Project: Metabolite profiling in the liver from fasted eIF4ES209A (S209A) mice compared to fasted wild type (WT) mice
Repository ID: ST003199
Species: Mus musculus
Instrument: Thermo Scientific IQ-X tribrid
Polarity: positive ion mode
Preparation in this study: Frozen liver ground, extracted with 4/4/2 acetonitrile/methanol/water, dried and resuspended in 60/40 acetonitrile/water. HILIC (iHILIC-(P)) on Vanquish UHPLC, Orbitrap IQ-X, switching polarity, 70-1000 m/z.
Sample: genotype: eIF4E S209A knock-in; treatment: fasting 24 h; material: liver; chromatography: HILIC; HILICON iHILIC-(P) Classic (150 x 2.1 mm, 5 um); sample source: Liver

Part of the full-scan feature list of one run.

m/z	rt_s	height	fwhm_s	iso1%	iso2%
267.059	255	7.3e4	6	-	-
478.147	255	5.7e4	8	-	-
216.067	255	4.5e4	12	-	-
291.049	255	3.7e4	9	-	-
260.161	255	3.5e4	8	-	-
232.041	255	2.4e4	14	-	-
276.144	257	3.5e5	12	12	-
373.120	257	1.7e5	11	12	-
346.223	257	1.6e5	9	17	-
638.228	257	1.0e5	9	30	-
308.091	257	7.8e4	16	-	-
152.057	257	4.8e4	9	-	-
395.102	257	4.6e4	6	-	-
366.192	257	2.4e4	8	-	-
370.247	259	1.7e5	79	21	-
283.129	259	8.4e4	17	-	-
505.243	259	4.4e4	16	-	-
382.202	259	2.9e4	16	-	-
256.097	259	2.8e4	11	-	-
158.110	260	4.7e4	6	-	-
116.107	260	4.1e4	14	-	-
225.098	260	3.9e4	9	-	-
578.311	260	2.8e4	12	-	-
730.167	262	2.6e4	12	-	-
161.092	263	3.8e5	12	-	-
129.102	263	2.4e5	13	6	-
226.082	263	1.9e5	9	10	-
103.032	263	6.5e4	9	-	-
624.212	263	5.4e4	11	-	-
335.006	263	3.6e4	9	-	-
166.077	265	2.2e5	9	-	-
218.126	265	1.8e5	11	-	-
362.233	265	8.7e4	19	26	-
219.137	265	8.5e4	9	-	-
120.102	265	8.4e4	9	-	-
197.059	265	7.9e4	12	-	-
85.028	265	5.3e4	11	-	-
297.131	265	3.7e4	6	-	-
344.207	266	3.9e5	11	18	-
137.049	266	3.3e5	9	-	-
273.085	266	3.1e5	8	-	-
413.125	266	1.6e5	9	16	-
137.040	266	1.6e5	11	-	-
166.097	266	1.4e5	37	-	-
524.372	266	1.2e5	9	27	-
520.340	266	1.1e5	11	27	-
137.054	266	9.3e4	9	-	-
756.554	266	9.1e4	14	43	-
784.583	266	8.3e4	17	54	-
548.297	266	7.5e4	9	-	-
808.581	266	7.4e4	11	27	-
432.384	266	6.6e4	16	-	-
120.075	266	6.1e4	9	-	-
159.065	266	5.4e4	11	-	-
522.356	266	5.2e4	12	-	-
137.056	266	4.8e4	9	-	-
120.077	266	4.5e4	8	-	-
120.087	266	4.0e4	9	-	-
166.099	266	3.8e4	9	-	-
188.068	266	3.6e4	6	-	-
615.180	266	3.0e4	14	-	-
362.219	266	3.0e4	9	-	-
834.599	266	3.0e4	12	-	-
804.553	266	2.7e4	33	-	-
138.043	268	3.8e5	9	-	-
192.105	268	3.5e5	9	10	9
149.060	268	3.2e5	9	10	-
103.054	268	3.1e5	9	-	-
131.049	268	2.9e5	9	9	-
175.079	268	2.0e5	11	-	-
240.109	268	1.6e5	12	-	-
167.083	268	1.3e5	11	-	-
237.087	268	9.6e4	11	-	-
107.049	268	8.2e4	11	-	-
206.102	268	4.8e4	9	-	-
236.113	268	3.8e4	9	-	-
188.092	268	3.5e4	12	-	-
832.585	268	3.5e4	17	69	-
118.065	268	3.1e4	8	-	-
91.054	268	3.0e4	8	-	-
190.087	268	2.6e4	9	-	-
568.340	268	2.5e4	8	-	-
404.219	268	2.4e4	9	-	-
166.651	268	2.4e4	8	-	-
168.077	270	1.7e5	9	-	-
242.114	270	1.3e5	9	-	-
295.067	270	8.4e4	8	-	-
307.152	270	7.2e4	12	-	-
137.038	270	6.1e4	8	-	-
461.255	270	6.1e4	11	-	-
332.146	270	5.2e4	12	-	-
121.078	270	3.6e4	8	-	-
234.091	270	3.0e4	9	-	-
165.525	270	3.0e4	8	-	-
204.087	270	2.8e4	12	-	-
115.075	270	2.6e4	6	-	-
228.098	271	2.8e5	9	11	-
330.060	271	1.5e5	9	-	-
198.124	271	1.2e5	102	-	-
282.119	271	1.2e5	11	-	-
